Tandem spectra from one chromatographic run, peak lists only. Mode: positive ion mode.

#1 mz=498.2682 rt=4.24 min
498.2718 80
496.3510 31
479.2604 30
465.2799 30
383.1619 100
319.2278 62
205.1189 31
191.1453 39
171.1160 31
99.0440 35

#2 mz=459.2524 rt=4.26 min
459.2517 100
425.2179 13
263.1998 18
245.1864 14
227.1259 18
218.2025 14
217.1946 13
149.0947 15
106.0674 17
99.0446 15

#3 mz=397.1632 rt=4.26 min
397.1626 96
379.2111 39
377.2411 34
363.2437 52
326.1563 33
322.0905 33
246.1201 40
245.1175 100
175.0393 96
95.0866 58

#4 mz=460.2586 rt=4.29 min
458.3241 89
443.2610 94
427.2701 83
283.1571 83
247.1533 79
227.1439 85
217.1447 100
165.0918 87
146.0802 87
97.0974 79

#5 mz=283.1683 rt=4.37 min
273.1899 24
239.0249 23
224.2121 31
194.1526 22
189.1285 54
149.0219 24
145.0615 30
125.0958 25
108.0518 28
107.0509 100

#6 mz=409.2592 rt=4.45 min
407.2449 100
373.2728 98
337.2509 72
240.1563 70
235.1031 72
209.1437 72
197.1218 70
157.0475 70
127.0725 72
93.0623 72

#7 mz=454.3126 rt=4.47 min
454.3163 100
452.3032 20
452.2635 16
452.2239 16
439.2282 19
435.2737 15
269.1176 15
251.1977 17
184.0715 20
85.0307 16

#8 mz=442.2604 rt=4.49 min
442.2645 100
321.2447 16
303.2349 16
285.2243 12
207.1409 13
189.1305 12
171.1161 20
159.1193 12
145.1022 16
105.0709 12

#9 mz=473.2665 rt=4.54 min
473.2674 100
471.2420 32
456.2406 35
455.2583 37
295.2317 32
277.2223 25
233.0736 23
227.1334 23
167.1055 23
162.0228 53

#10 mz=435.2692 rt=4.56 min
435.2703 100
433.2516 14
419.2789 9
417.2527 8
417.2144 9
245.1412 9
227.1244 9
184.0741 10
155.0645 10
121.1008 8

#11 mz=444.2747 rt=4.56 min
444.2776 100
429.2436 39
425.2547 19
411.2340 25
309.2607 19
305.2448 39
217.1439 27
193.0878 23
139.1080 17
133.0680 26

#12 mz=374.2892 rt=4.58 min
374.2884 100
295.2213 6
271.1460 7
265.1782 6
244.1349 6
234.1877 6
185.0544 6
177.1649 6
109.0995 7
85.0281 18

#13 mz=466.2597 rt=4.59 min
466.2547 100
463.2647 21
429.2538 24
341.1029 17
237.1900 19
227.1259 28
197.1272 19
191.0679 17
139.0493 18
129.0714 16

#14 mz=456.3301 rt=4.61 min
456.3315 100
439.2281 4
253.2128 4
217.1966 5
181.1304 5
169.1207 5
161.0636 4
143.1068 5
99.0804 7
85.0277 11

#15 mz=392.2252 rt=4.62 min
392.2258 39
357.2477 9
295.2334 9
292.1958 9
185.1386 9
167.1041 13
141.0930 10
129.0829 9
114.0640 16
113.0591 100

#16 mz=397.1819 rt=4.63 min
397.1839 100
379.2037 8
378.2722 9
377.2733 8
296.2396 12
295.2263 7
211.1257 8
189.1307 9
143.1110 10
125.0923 7

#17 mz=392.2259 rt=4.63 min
392.2259 74
377.2654 46
339.2547 22
199.1122 20
158.0976 20
157.1051 28
125.0958 18
114.0607 18
113.0601 100
95.0811 19

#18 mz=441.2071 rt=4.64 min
441.2099 100
439.2282 19
425.2556 8
381.3279 8
319.1205 8
223.1341 7
217.1273 8
184.0765 12
159.0833 8
95.0857 8

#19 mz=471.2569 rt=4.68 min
454.2502 26
453.2517 89
415.3070 24
283.1537 90
261.1066 30
245.1391 100
228.1361 31
227.1260 76
173.1171 36
163.1100 39

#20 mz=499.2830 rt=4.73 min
499.2827 100
482.2573 17
481.2739 20
463.2976 17
307.2159 12
303.2310 18
281.1635 12
231.1291 12
225.1513 13
187.1446 14

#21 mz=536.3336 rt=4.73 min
534.3112 100
533.3580 49
533.3131 77
518.3224 96
420.2463 62
291.1516 51
260.0729 49
203.0912 56
184.0718 96
156.0832 52

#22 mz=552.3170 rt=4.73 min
550.3210 100
549.3033 100
521.3074 59
461.2385 60
416.3324 71
222.1384 57
218.1701 57
212.1062 56
175.1271 59
172.0677 71

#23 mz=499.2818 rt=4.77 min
499.2822 100
379.2510 17
378.2398 17
303.2341 21
267.2083 23
245.0790 14
243.2073 15
162.0222 32
161.1329 21
149.1386 14

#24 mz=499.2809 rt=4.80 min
499.2817 98
497.2738 100
349.7123 47
293.1750 57
230.1503 47
201.1132 49
195.1203 44
179.0528 43
149.0638 43
104.1080 43

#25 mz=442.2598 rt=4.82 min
442.2608 100
440.3396 35
357.6778 30
319.2029 29
184.0703 33
165.0897 25
117.0658 27
104.1261 31
100.0835 34
99.0799 51

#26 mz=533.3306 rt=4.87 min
531.3489 61
531.2875 49
387.2358 84
373.2250 100
357.2249 65
227.1864 51
189.1135 91
171.1095 53
127.0750 75
104.1045 94

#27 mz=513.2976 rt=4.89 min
513.3021 100
495.2960 18
392.2631 17
317.2567 20
293.1757 20
279.1405 15
271.2450 14
175.1520 27
133.1052 22
99.0804 22

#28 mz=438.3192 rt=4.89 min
438.3207 100
278.2296 6
277.2102 10
250.1023 5
227.1232 6
113.0603 5
99.0790 5
97.1063 5
93.0740 5
85.0251 6

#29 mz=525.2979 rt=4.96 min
525.2984 100
508.2850 16
507.2874 20
422.2747 16
205.1058 13
173.1302 11
159.0432 10
131.0828 12
121.0974 10
119.0828 19

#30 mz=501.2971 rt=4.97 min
501.2987 100
498.3277 62
485.3242 42
465.2671 54
221.1515 42
200.0802 41
179.1402 61
147.1197 44
137.1354 42
97.0622 69

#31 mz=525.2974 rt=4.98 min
525.2957 100
508.2782 12
507.2874 11
423.2679 9
347.1783 9
215.1426 10
187.1455 11
173.1307 18
143.1086 11
95.0867 11

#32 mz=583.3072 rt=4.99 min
583.3082 100
581.3240 38
581.2852 19
409.1859 21
370.7123 17
323.2355 16
207.1394 22
169.1078 16
125.1037 17
121.1011 18

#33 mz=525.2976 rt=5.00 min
525.3007 100
523.3306 21
508.2693 18
441.2677 18
437.1859 16
360.7226 15
267.1583 15
177.0907 15
119.0844 16
116.0163 14

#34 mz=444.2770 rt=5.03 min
444.2807 49
442.3534 100
409.2612 45
407.3820 34
249.1016 34
244.1477 32
241.0799 31
149.1240 31
130.0395 31
99.0816 31

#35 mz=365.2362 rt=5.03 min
348.2656 94
343.7074 92
258.1656 94
220.1750 89
216.9629 97
167.0732 100
145.0903 94
144.1013 86
121.0879 83
85.0268 86

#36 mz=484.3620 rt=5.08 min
484.3600 100
425.3134 21
372.1939 21
332.1143 20
235.1614 24
203.0999 21
190.1088 20
147.1293 23
109.0627 20
99.0449 26

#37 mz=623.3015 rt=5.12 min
623.3046 100
621.3878 46
603.3831 44
435.2012 29
433.2521 26
362.1978 25
249.1206 28
245.1415 24
217.1449 27
211.0810 23

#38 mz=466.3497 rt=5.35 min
466.3518 100
464.3371 19
460.7472 12
431.3184 13
360.7079 12
261.2209 13
173.1327 16
157.1277 11
153.0912 11
99.0757 22

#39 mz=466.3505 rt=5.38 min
466.3512 100
464.2849 10
449.2486 9
337.1162 9
334.0991 9
312.1368 9
170.0442 9
164.1518 9
131.0933 10
127.0750 9

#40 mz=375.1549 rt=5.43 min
373.3116 9
315.1198 6
150.0639 12
149.0901 5
149.0595 100
109.1059 5
106.0243 4
105.0343 13

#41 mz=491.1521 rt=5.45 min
476.0995 32
452.3264 26
405.0862 32
334.0946 100
334.0296 27
319.1063 28
243.1407 28
227.1231 27
183.0689 23
149.0587 37

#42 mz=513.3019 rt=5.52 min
513.3010 100
511.3323 32
468.2659 39
467.2569 71
369.2416 34
296.1618 34
257.1717 33
205.1257 32
181.0885 41
107.0564 34

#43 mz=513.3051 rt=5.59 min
513.3024 84
479.3347 42
467.3049 59
467.2568 100
402.2460 31
206.1621 30
188.1586 28
172.1226 29
109.0602 32
99.0439 54

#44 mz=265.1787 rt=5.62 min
265.1762 100
257.1361 58
249.1485 58
247.2316 31
205.1995 27
195.0971 31
167.1065 29
165.0855 50
147.0687 44
107.0685 35

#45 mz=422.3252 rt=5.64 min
422.3268 100
403.2920 13
335.6909 13
332.1610 14
321.2963 21
320.2952 89
145.1012 18
144.0999 16
109.1038 20
99.0796 13

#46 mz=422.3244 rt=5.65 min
422.3243 97
420.2841 21
416.2116 22
321.2989 48
320.2931 100
193.1272 21
183.1415 18
141.0929 19
137.0582 18
85.0653 20

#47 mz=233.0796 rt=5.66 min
233.0769 100
215.1449 16
189.1296 28
158.0824 32
155.0697 10
131.9724 22
127.1533 5

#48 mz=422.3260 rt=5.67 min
422.3265 100
342.6820 10
320.2944 17
279.1586 13
219.2070 7
189.0750 8
165.0971 8
163.1454 8
151.0711 10
85.0250 11

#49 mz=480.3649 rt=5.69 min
480.3653 100
354.1943 15
344.2395 16
292.2675 18
239.1329 26
193.1634 17
163.1098 14
151.1102 14
109.1039 17
105.0526 16

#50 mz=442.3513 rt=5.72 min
442.3522 100
379.3150 6
363.2511 6
287.1652 6
253.1443 6
183.1088 6
147.0926 5
144.0675 6
95.0845 6
85.1001 5

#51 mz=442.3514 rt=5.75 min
442.3516 100
395.3409 9
365.2679 10
349.1781 12
306.6645 9
156.1055 9
125.0956 9
97.1012 10
87.0402 9
85.0261 14

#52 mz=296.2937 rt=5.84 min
296.2949 100
279.1949 11
241.1355 10
237.1381 11
215.1070 12
205.1112 12
182.1269 9
177.1437 13
131.0817 9
87.0421 12

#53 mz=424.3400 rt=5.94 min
424.3410 100
237.1871 5
229.1200 4
199.1063 4
177.1702 4
159.1207 4
144.1052 4
101.0578 4
97.0974 4
85.0286 11

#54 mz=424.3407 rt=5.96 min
424.3415 100
365.2638 5
163.1554 3
157.0451 3
137.1328 3
137.0947 3
99.0796 3
97.1052 3
93.0700 3
85.0272 5

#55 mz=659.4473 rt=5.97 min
624.4363 45
623.4369 100
605.4066 35
471.7982 31
365.1323 44
334.2247 33
297.1852 35
203.1820 42
199.1120 36
125.0913 31

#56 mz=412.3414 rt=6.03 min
412.3441 100
410.3244 13
269.0486 14
245.1944 14
161.0965 21
151.1004 13
125.0624 14
95.0867 12
85.0647 14
85.0256 20

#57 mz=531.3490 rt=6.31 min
529.8215 47
529.3447 59
513.3464 100
387.2404 57
372.2435 55
371.2455 59
369.2224 55
343.2492 83
227.1241 78
189.1129 48

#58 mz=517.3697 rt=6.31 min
517.3773 100
481.3546 37
336.2354 29
313.2248 30
312.2646 31
311.2595 73
253.2078 29
239.0909 31
121.0628 29
89.0613 28

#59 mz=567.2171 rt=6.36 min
567.2108 100
565.3941 39
565.3528 23
549.3740 23
445.1884 29
263.1289 21
233.0733 32
193.1239 22
102.0530 21
93.0698 21

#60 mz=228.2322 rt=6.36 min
228.2304 100
209.1864 28
209.1490 34
209.1230 16
160.9847 19
153.0917 14
151.1097 13
121.1028 16
113.9637 22
109.0973 9

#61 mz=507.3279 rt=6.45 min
507.3312 100
426.3287 10
301.7295 12
217.1920 10
184.0539 10
177.1241 15
175.1089 11
161.1295 12
137.0981 10
99.1135 14

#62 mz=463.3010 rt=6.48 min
463.3024 100
461.2972 23
461.1944 11
327.2798 12
251.0417 10
205.1885 10
196.1280 10
133.0910 20
113.1323 13
87.0794 11

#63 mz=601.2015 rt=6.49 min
601.2025 100
598.2039 7
479.1675 11
416.2650 7
415.2492 9
402.2854 6
381.0958 19
233.0792 20
190.1335 8
133.0867 7

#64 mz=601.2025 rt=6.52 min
601.2057 100
599.4309 13
599.3437 9
598.2872 12
479.1660 20
381.0959 17
265.1673 9
234.0804 9
233.0769 34
133.0840 10

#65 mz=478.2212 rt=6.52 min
475.8123 13
465.3817 12
415.2339 12
400.3075 18
399.3057 100
327.1599 34
189.0889 11
164.0825 15
163.0737 18
85.0967 11

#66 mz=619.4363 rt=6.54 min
619.4368 100
617.4194 6
574.3890 5
438.2990 3
419.2242 3
353.2318 3
333.1494 6
241.0739 4
235.1675 4
180.1544 4

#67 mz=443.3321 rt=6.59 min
443.3327 100
441.3646 6
423.3624 5
191.1424 4
189.1646 9
185.1386 4
133.0843 11
123.1256 5
111.0805 4
95.0478 4

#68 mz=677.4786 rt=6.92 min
677.4779 100
673.4999 8
658.5596 6
643.4080 6
623.4254 6
417.3140 7
392.3013 6
245.1564 6
199.1342 7
171.1022 6

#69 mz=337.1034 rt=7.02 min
337.1032 100
335.2128 8
335.1820 13
291.2056 10
257.2029 9
245.1846 9
226.2141 9
177.1117 12
152.1447 16
152.1005 16

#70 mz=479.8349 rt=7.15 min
471.2917 50
387.2652 37
377.2080 39
286.2046 36
283.1721 50
254.1399 49
227.1168 36
221.1439 43
177.1102 46
133.0849 100

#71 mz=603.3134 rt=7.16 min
603.3107 100
601.4234 5
524.3671 5
523.3558 6
483.3646 12
479.3272 5
383.1183 4
349.2562 5
173.1350 5
133.0856 4

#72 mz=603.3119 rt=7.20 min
603.3143 100
601.3849 3
600.3979 3
524.3702 3
523.4207 6
523.3610 3
483.3636 7
309.1987 3
261.1020 3
239.0795 3

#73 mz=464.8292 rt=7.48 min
457.3204 58
456.3097 100
449.4165 73
384.3145 58
383.3136 71
351.1965 71
291.2160 58
157.1194 59
133.0888 97
89.0595 71

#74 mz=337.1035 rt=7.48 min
337.1006 100
335.2423 7
318.2881 9
318.0075 11
297.2830 11
155.1813 23

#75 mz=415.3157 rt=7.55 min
413.3282 26
367.2701 12
233.1748 53
175.1342 81
174.1585 11
173.1553 27
118.0935 10
117.0908 100
115.1121 42
115.0753 14

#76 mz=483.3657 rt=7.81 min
483.3668 100
481.2336 28
473.7922 39
473.2964 51
472.8004 56
472.2969 58
367.1355 31
365.1273 28
189.1119 32
173.1527 38

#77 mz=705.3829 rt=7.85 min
705.3809 100
703.4819 5
702.5598 4
625.4943 5
586.4350 8
585.4359 9
541.3812 4
404.2288 4
305.2227 4
89.0604 4

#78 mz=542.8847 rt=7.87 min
524.3456 27
339.2803 25
291.2235 25
264.1875 37
256.1636 27
206.1388 35
189.1069 23
157.1210 100
115.0741 40
99.0807 51

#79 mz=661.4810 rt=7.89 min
661.4871 100
659.4542 3
581.4473 6
561.3591 4
541.4029 6
337.1072 3
235.1774 4
211.0931 3
117.0917 4
113.0987 3

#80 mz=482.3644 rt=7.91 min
291.2179 18
233.1742 30
231.1951 30
175.1324 49
173.1541 100
117.0905 85
115.1116 81
101.0942 12
99.0808 12
81.0305 14

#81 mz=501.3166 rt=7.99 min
501.3194 100
305.0926 48
249.0643 56
247.0469 59
233.1774 65
209.0360 49
193.0177 61
174.1618 53
117.0936 91
115.1101 66

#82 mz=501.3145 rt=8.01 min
501.3175 100
307.1064 37
249.0661 38
247.0426 62
209.0389 43
189.0045 80
175.1349 34
173.1550 42
158.9659 24
115.1139 38

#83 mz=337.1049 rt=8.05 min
337.1060 100
335.2942 7
335.1775 7
315.0464 12
291.0843 8
279.2606 7
262.2458 8
118.0958 9
111.1144 7
101.0640 9

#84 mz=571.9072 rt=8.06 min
563.4195 27
429.2810 27
273.2130 34
264.1847 25
235.1589 37
215.1656 38
206.1415 42
157.1246 100
117.0901 33
99.0814 56

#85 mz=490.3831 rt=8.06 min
487.3348 20
484.3539 23
243.1763 30
233.1731 29
231.1954 33
175.1341 27
173.1529 73
117.0910 33
115.1110 100
101.0966 18

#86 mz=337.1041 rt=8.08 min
337.1054 100
335.2952 8
335.1949 12
335.1366 9
247.1658 14
201.8443 7
178.1177 7
177.9822 13
140.1153 9
107.0850 9

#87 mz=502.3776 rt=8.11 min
291.2212 19
234.1794 10
233.1755 30
231.1954 14
176.1340 9
175.1332 57
173.1528 57
117.0906 100
115.1115 69
101.0964 15

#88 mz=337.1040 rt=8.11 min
337.1029 100
335.1805 18
291.1551 11
252.0395 26
237.1811 15
214.1239 21
175.1166 20
153.0922 25
135.1161 29
101.0598 25

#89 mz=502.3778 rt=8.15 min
291.2176 9
234.1778 5
233.1750 34
176.1355 5
175.1330 51
173.1534 30
118.0932 6
117.0910 100
115.1118 50
115.0753 7

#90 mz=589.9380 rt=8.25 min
367.2646 10
349.2569 9
264.1805 9
233.1758 39
215.1619 24
175.1337 22
157.1224 100
117.0923 38
115.0739 19
99.0799 16

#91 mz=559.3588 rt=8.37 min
559.3613 39
481.2375 25
407.3135 25
247.0497 47
209.0328 27
191.0189 28
175.1344 26
173.1512 100
117.0900 77
115.1101 69

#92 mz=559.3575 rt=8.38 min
559.3589 100
481.2315 16
291.2160 23
264.0788 16
247.0523 24
231.1957 23
211.0296 17
175.1324 22
173.1535 33
115.1101 35

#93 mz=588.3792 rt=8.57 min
588.3734 60
349.2614 25
247.0461 34
233.1724 65
175.1334 44
174.1556 28
173.1540 100
159.1356 28
117.0894 41
115.1113 31

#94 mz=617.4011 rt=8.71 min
617.3985 90
365.1458 31
347.1371 33
309.1023 36
233.1752 52
191.0067 39
175.1351 67
173.1527 39
117.0939 52
115.1122 100

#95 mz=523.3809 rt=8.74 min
521.4054 79
394.4117 68
384.0161 62
354.3368 85
299.3507 100
271.3073 82
270.3372 74
266.1753 68
266.1363 65
115.1130 71

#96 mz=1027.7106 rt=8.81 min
1025.7405 100
470.3773 29
461.2440 33
434.7131 30
408.0986 34
328.1490 35
252.1350 35
159.1363 28
156.9831 30
115.0753 27

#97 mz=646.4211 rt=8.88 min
646.4272 35
465.3500 32
247.0505 30
233.1756 35
231.1947 35
175.1318 28
173.1511 69
117.0908 100
115.1124 67
101.0956 31

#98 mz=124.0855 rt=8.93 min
124.0870 100
83.0574 17

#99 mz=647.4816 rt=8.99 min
291.2159 19
233.1751 50
231.1946 10
175.1330 62
174.1558 9
173.1537 80
117.0907 100
115.1116 72
115.0748 12
101.0962 11

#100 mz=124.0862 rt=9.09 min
124.0864 100
123.8711 16
123.0899 19

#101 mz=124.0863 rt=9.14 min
124.0862 100
89.8681 15

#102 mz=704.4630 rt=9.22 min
704.4568 65
701.4893 31
700.9841 41
700.4866 59
233.1719 43
191.1639 34
175.1306 43
173.1547 62
117.0913 100
115.1109 78

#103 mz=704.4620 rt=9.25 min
704.4583 60
700.9860 59
700.4864 50
247.0447 35
233.1730 100
191.0208 28
175.1339 67
173.1542 69
117.0909 75
115.1120 68

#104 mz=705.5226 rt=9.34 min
407.2999 9
291.2162 20
233.1738 40
231.1947 16
175.1325 60
173.1539 90
117.0908 100
116.1142 9
115.1117 65
101.0951 16

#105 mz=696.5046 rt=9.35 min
696.5071 100
693.5271 42
687.9805 31
298.7401 37
231.1965 31
214.1612 31
173.1541 78
157.1221 33
116.1212 36
99.0814 31

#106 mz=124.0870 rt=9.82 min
124.0866 100
109.0519 32

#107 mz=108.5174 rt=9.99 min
101.0097 21
100.0116 20
99.0143 20
98.9608 43
98.0132 100
97.0112 22
89.9818 22
89.9516 18
88.0036 40
86.9438 21

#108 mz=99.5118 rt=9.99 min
98.0102 60
97.0109 100
96.0095 46
79.9948 35
79.0164 48
78.9987 46

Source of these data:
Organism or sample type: Homo sapiens
Mass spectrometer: maXis
Material: skin swab, armpit
Method: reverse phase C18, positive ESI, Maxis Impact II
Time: Week 12
Clinical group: healthy
Dataset: Lululemon clothes study
